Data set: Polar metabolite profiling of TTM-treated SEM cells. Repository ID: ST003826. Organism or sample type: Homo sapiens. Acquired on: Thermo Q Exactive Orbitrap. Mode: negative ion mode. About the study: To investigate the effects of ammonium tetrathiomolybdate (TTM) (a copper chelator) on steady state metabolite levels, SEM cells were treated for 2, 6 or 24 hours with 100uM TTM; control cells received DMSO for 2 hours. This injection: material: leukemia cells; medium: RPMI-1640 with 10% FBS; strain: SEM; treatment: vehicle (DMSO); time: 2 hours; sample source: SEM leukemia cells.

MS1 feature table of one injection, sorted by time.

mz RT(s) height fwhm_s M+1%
403.088 543 2.5e5 8 -
294.082 543 2.3e5 16 -
325.058 545 2.1e6 22 -
129.055 545 5.8e5 77 -
178.035 545 4.5e5 20 -
151.040 545 3.0e5 39 -
125.035 545 2.6e5 6 -
130.014 545 2.0e5 6 -
165.019 546 1.8e6 32 -
397.025 546 6.7e5 16 -
346.991 546 5.0e5 38 -
130.998 546 2.6e5 14 -
478.067 546 2.5e5 14 -
463.108 546 2.5e5 12 -
173.045 547 1.5e6 27 -
418.067 547 1.1e6 18 -
236.049 547 5.9e5 39 -
240.014 547 3.9e5 17 -
374.090 547 2.9e5 8 -
169.050 547 2.4e5 7 -
293.033 548 4.6e5 37 -
352.068 548 3.7e5 13 -
433.061 548 2.6e5 20 -
230.067 548 2.1e5 14 -
465.069 549 3.7e6 5 -
260.992 549 3.5e6 6 -
350.975 549 3.4e6 6 -
379.069 549 3.4e6 5 -
407.063 549 3.2e6 5 -
409.079 549 3.0e6 7 -
305.032 549 2.8e6 5 -
276.040 549 2.4e6 5 -
421.079 549 2.3e6 5 -
275.013 549 2.2e6 5 -
171.030 549 2.2e6 25 -
266.087 549 2.2e6 50 -
272.088 549 2.1e6 67 -
362.993 549 2.0e6 6 -
295.885 549 1.9e6 17 -
436.077 549 1.7e6 5 -
391.069 549 1.7e6 5 -
435.058 549 1.5e6 9 -
166.054 549 1.5e6 102 -
172.957 549 1.2e6 22 -
297.882 549 1.2e6 21 -
439.090 549 1.2e6 31 -
497.095 549 1.1e6 14 -
408.083 549 1.0e6 7 -
349.059 549 1.0e6 8 -
295.047 549 8.8e5 31 -
493.100 549 8.2e5 6 -
378.073 549 7.9e5 6 -
237.124 549 7.8e5 56 -
323.042 549 7.3e5 13 -
389.053 549 7.0e5 7 -
495.079 549 6.8e5 6 -
275.021 549 6.6e5 22 -
451.089 549 6.2e5 25 -
509.094 549 6.2e5 8 -
377.053 549 5.7e5 13 -
325.020 549 5.2e5 20 -
111.020 549 5.1e5 25 -
420.082 549 5.0e5 9 -
193.007 549 5.0e5 10 -
158.046 549 4.7e5 16 -
118.004 549 4.4e5 15 -
178.992 549 4.1e5 46 -
375.074 549 4.1e5 21 -
247.093 549 4.0e5 14 -
354.104 549 4.0e5 29 -
299.880 549 3.5e5 14 -
291.083 549 3.4e5 23 -
152.035 550 1.6e6 17 -
113.035 550 1.4e6 17 -
475.002 550 4.2e5 22 -
394.070 550 2.6e5 16 -
136.040 553 6.9e5 28 -
166.051 553 5.4e5 13 -
224.056 553 3.2e5 31 -
135.945 553 2.5e5 10 -
261.072 554 3.0e6 14 11
169.014 554 2.7e6 31 -
114.019 554 8.6e5 20 -
186.004 554 7.2e5 14 -
180.030 554 7.0e5 24 -
279.071 554 5.0e5 21 -
151.025 554 4.5e5 31 -
314.088 554 3.1e5 9 -
354.046 554 2.5e5 9 -
345.082 554 2.4e5 10 -
400.088 554 2.3e5 12 -
279.060 554 2.2e5 8 -
185.028 554 2.0e5 9 -
96.977 555 5.6e5 99 -
86.025 555 3.5e5 13 -
168.030 556 1.6e6 44 -
393.103 558 9.8e5 29 -
231.062 558 7.1e5 25 -
255.050 558 6.2e5 27 -
81.046 558 3.5e5 47 -
